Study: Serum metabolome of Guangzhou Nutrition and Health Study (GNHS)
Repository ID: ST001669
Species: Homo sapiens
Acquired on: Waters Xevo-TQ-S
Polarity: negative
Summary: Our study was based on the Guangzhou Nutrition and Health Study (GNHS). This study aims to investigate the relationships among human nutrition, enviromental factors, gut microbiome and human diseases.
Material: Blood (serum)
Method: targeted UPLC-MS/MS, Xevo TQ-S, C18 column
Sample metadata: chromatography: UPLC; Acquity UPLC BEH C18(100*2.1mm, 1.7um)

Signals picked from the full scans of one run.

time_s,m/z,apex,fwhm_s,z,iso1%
701,348.200,1.1e4,1,-,-
703,360.200,2.1e4,1,-,-
707,360.200,8.6e3,1,-,-
711,360.200,2.7e5,3,-,-
713,350.200,3.8e3,1,-,-
715,348.200,9.9e4,2,-,-
721,350.200,2.7e5,2,-,-
722,348.200,6.6e4,2,-,-
729,360.200,6.3e4,1,-,-
